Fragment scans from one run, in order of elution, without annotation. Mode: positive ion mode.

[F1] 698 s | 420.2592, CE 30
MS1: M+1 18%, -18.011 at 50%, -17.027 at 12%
mz: [59.8802, 67.8249, 81.8732, 99.6070, 190.8906]
intensity: [95, 100, 92, 95, 89]

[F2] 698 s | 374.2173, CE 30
mz: [88.1119, 101.9834, 277.3262, 310.2781]
intensity: [100, 61, 50, 62]

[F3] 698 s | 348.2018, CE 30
mz: [75.1803, 103.4978, 169.1771]
intensity: [90, 100, 100]

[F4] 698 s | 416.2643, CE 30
mz: [88.1119, 102.1272, 136.1246, 264.0308, 348.1780]
intensity: [100, 55, 46, 50, 51]

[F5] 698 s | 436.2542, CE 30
mz: [86.0644, 149.0236, 167.0341, 185.3292, 225.5776]
intensity: [24, 100, 26, 23, 22]

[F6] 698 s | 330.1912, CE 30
mz: [74.0011, 74.0417, 84.0890, 100.9044, 239.9825]
intensity: [98, 79, 89, 100, 86]

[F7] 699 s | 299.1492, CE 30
mz: [61.4995, 67.0971, 85.5936, 93.3594, 131.8560, 149.1359]
intensity: [82, 97, 100, 85, 91, 90]

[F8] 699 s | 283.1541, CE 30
mz: [104.9923, 111.7241, 118.7194, 175.6243, 183.2596]
intensity: [86, 100, 96, 98, 95]

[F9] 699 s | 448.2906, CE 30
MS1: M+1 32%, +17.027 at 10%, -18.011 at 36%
mz: [87.9935, 88.1118, 215.1344, 420.9318]
intensity: [28, 100, 26, 26]

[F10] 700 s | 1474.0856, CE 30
mz: [153.3849, 174.7201, 184.0733, 186.2230, 758.5722]
intensity: [7, 7, 100, 6, 10]

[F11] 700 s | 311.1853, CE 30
mz: [50.9960, 87.8834, 100.9052, 109.1008]
intensity: [96, 82, 91, 100]

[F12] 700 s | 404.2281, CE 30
mz: [54.5974, 67.8883, 74.2027, 86.3099, 88.1116, 305.4049]
intensity: [39, 48, 39, 43, 100, 42]

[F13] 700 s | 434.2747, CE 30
mz: [53.6710, 55.7849, 66.2461, 74.3756, 83.6443, 88.1120, 97.1007, 202.9203, 377.6252]
intensity: [59, 48, 51, 48, 47, 100, 74, 52, 50]

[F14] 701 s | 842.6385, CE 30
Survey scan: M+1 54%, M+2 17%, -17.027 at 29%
mz: [102.2047, 184.0732, 784.5964]
intensity: [6, 100, 6]

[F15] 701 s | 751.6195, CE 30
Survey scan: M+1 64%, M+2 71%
mz: [184.0731, 184.1695, 327.2881, 368.3519, 369.3575, 611.5060, 652.5386]
intensity: [100, 10, 4, 25, 19, 7, 6]

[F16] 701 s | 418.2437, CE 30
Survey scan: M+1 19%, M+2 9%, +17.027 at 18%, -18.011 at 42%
mz: [54.0211, 88.1121, 99.0444, 154.9229, 212.8562, 216.8409, 266.2470, 275.8045, 291.8509, 318.6764]
intensity: [45, 100, 46, 44, 46, 45, 47, 49, 45, 45]

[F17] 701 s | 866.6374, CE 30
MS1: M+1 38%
mz: [101.0376, 165.2078, 184.0735, 294.9329, 390.4420, 434.0914]
intensity: [24, 22, 100, 23, 27, 27]

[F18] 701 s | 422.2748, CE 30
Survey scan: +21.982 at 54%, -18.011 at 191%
mz: [59.0602, 61.0318, 72.7502, 145.3751, 265.6035, 357.8447]
intensity: [100, 65, 67, 71, 81, 65]

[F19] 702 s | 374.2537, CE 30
mz: [74.0963, 75.0477, 88.1120, 97.0638, 304.0909, 362.1245]
intensity: [100, 53, 100, 64, 58, 62]

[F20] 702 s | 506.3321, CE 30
mz: [59.0606, 88.1120, 94.2268, 115.3255, 129.5412, 143.3052, 166.7212]
intensity: [43, 100, 41, 41, 40, 45, 36]

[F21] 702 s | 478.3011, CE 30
mz: [88.1118, 105.9799, 429.4766, 439.5247]
intensity: [100, 19, 20, 18]

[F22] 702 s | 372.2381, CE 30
mz: [54.3012, 56.3483, 66.4843, 74.5251, 88.1122, 271.6103, 324.0139]
intensity: [35, 36, 37, 34, 100, 37, 37]

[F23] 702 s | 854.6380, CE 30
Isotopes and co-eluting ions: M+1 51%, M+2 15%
mz: [184.0732, 796.5856]
intensity: [100, 6]

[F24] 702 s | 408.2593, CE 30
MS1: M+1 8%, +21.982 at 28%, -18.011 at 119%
mz: [65.4517, 90.9918, 111.4969, 233.9264, 250.9434]
intensity: [100, 86, 90, 92, 92]

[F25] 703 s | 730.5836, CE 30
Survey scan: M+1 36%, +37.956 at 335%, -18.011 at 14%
mz: [81.9681, 97.0529, 177.0801, 184.0735, 250.2535, 532.5098, 537.1698, 589.5116]
intensity: [30, 22, 23, 53, 100, 30, 26, 48]

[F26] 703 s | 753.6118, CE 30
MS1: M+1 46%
mz: [184.0733, 185.0766]
intensity: [100, 12]

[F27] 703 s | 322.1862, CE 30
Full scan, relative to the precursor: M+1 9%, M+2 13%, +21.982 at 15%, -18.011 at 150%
mz: [57.0334, 115.0139, 242.3931]
intensity: [94, 100, 89]

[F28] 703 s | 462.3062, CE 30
mz: [67.8809, 88.1119, 196.0817, 245.1420, 393.8675]
intensity: [40, 100, 41, 41, 43]

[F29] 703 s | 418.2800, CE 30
mz: [55.9715, 59.9336, 72.0700, 88.1118]
intensity: [59, 61, 65, 100]

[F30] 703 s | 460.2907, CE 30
mz: [88.1114, 95.0496, 102.1271, 159.0652, 159.1154, 250.8091, 383.3159]
intensity: [74, 47, 54, 100, 45, 41, 88]

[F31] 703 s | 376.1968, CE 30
mz: [67.3550, 86.1941, 88.1119, 97.0648, 101.0604, 104.4893]
intensity: [59, 58, 100, 90, 59, 52]

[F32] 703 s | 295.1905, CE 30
mz: [50.6779, 53.1165, 85.2975, 175.4704, 215.6216]
intensity: [84, 100, 74, 76, 84]

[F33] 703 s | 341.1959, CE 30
mz: [56.4241, 76.6759, 85.2756]
intensity: [95, 94, 100]

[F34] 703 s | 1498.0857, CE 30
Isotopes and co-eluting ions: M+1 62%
mz: [151.6577, 170.2808, 184.0731, 1430.8766]
intensity: [7, 7, 100, 8]

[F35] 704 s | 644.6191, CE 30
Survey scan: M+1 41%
mz: [68.9359, 89.0598, 133.0859, 153.0907, 328.0122, 428.0920, 559.9056]
intensity: [51, 100, 98, 58, 47, 45, 50]

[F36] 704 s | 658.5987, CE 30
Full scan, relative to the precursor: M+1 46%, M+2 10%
mz: [89.0598, 93.0866, 99.8593, 113.0593, 133.0862, 173.0811, 386.3757, 394.3814, 454.3201]
intensity: [97, 37, 33, 81, 100, 53, 34, 32, 33]

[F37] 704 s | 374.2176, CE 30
mz: [53.5791, 63.6765, 88.1123, 97.8498, 140.6461, 141.9747]
intensity: [54, 52, 100, 50, 47, 49]

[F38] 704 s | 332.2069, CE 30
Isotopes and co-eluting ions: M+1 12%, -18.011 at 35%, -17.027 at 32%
mz: [52.2942, 57.9900, 58.0042, 69.8186, 110.3469]
intensity: [85, 91, 89, 100, 91]

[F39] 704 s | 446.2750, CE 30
mz: [88.1118, 97.0654, 98.9897, 385.0375]
intensity: [100, 39, 44, 39]

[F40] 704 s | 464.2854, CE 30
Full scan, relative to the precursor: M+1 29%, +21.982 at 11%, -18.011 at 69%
mz: [54.0593, 54.5389, 54.7158, 71.7500, 74.0964, 80.4720, 101.0717, 305.3987]
intensity: [74, 80, 80, 93, 100, 74, 86, 82]

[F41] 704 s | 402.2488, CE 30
mz: [129.7515, 201.5564, 295.0727]
intensity: [78, 100, 91]

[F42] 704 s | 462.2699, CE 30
mz: [83.0860, 88.1121, 102.1277, 139.8469, 173.1480, 201.9316, 334.3076]
intensity: [55, 100, 60, 57, 57, 55, 63]

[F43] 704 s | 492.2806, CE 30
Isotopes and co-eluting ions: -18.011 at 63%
mz: [102.1276, 356.5475]
intensity: [100, 91]

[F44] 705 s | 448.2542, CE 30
mz: [52.5744, 66.1650, 88.1118, 97.8558, 216.0552]
intensity: [50, 54, 100, 52, 51]

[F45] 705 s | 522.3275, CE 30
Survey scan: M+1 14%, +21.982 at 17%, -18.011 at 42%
mz: [97.0649, 312.2777, 432.4203, 439.3668]
intensity: [97, 92, 89, 100]

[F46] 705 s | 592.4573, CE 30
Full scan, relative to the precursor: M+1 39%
mz: [80.8512, 90.6757, 194.1961, 202.2680, 305.1376, 381.2939]
intensity: [79, 90, 75, 91, 95, 100]

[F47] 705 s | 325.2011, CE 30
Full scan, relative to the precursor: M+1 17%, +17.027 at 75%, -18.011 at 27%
mz: [95.0854, 141.1815, 247.1170, 284.7305]
intensity: [100, 86, 85, 91]

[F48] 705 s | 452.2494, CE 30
mz: [108.1459, 143.0732, 217.2368, 236.2064, 435.3839]
intensity: [94, 94, 82, 89, 100]

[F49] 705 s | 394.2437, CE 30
mz: [78.0936, 116.1293, 146.0885, 198.9850, 372.8976]
intensity: [76, 83, 90, 85, 100]

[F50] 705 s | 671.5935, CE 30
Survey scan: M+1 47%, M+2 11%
mz: [89.0593, 180.3065, 210.1068, 210.2539]
intensity: [86, 98, 100, 83]

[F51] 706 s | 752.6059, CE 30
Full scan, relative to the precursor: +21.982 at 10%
mz: [184.0734]
intensity: [100]

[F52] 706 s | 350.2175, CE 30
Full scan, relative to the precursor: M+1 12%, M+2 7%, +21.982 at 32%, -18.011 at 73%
mz: [76.9150, 80.8964, 167.8466, 171.0789]
intensity: [82, 87, 100, 87]

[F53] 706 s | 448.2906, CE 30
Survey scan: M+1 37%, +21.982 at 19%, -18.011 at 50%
mz: [69.8501, 78.5664, 78.6718, 88.1121, 96.8514, 97.3428, 132.9204, 137.7443, 169.6701, 278.9019]
intensity: [47, 50, 51, 100, 47, 50, 55, 50, 52, 48]

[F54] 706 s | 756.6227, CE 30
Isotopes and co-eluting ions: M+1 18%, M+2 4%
mz: [184.0732, 185.0766, 186.0778]
intensity: [100, 31, 21]

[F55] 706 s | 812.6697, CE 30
mz: [184.0731, 185.0764, 186.0774]
intensity: [100, 20, 7]

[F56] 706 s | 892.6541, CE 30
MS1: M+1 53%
mz: [125.7228, 130.1913, 184.0732, 236.3555, 239.5107, 262.4715, 834.6093]
intensity: [7, 7, 100, 7, 9, 7, 7]

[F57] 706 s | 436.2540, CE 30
mz: [50.4690, 53.0062, 67.2898, 69.5430, 70.1658, 149.0234, 196.1939]
intensity: [39, 46, 40, 46, 42, 100, 42]

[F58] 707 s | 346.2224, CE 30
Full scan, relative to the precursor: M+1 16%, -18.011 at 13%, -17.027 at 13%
mz: [91.0377, 120.6190, 268.2467]
intensity: [100, 98, 88]

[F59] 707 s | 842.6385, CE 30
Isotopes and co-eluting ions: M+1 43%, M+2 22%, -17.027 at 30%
mz: [98.0583, 184.0733, 191.9783, 248.9686, 285.9720, 351.3224, 381.2146, 591.7957]
intensity: [9, 100, 9, 10, 9, 10, 12, 10]

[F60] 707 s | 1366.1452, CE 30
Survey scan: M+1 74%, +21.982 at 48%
mz: [184.0732, 292.2792, 365.9598, 481.9167, 784.5352]
intensity: [100, 17, 16, 15, 15]

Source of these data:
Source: Caenorhabditis elegans
Acquired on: Thermo Orbitrap ID-X Tribrid
Genotype: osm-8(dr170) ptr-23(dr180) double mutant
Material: whole worms (day 1 adults)
Medium: NGM plates with OP50, 51 mM NaCl
Method: positive mode lipidomics, C18
Time: day 1 adult
Run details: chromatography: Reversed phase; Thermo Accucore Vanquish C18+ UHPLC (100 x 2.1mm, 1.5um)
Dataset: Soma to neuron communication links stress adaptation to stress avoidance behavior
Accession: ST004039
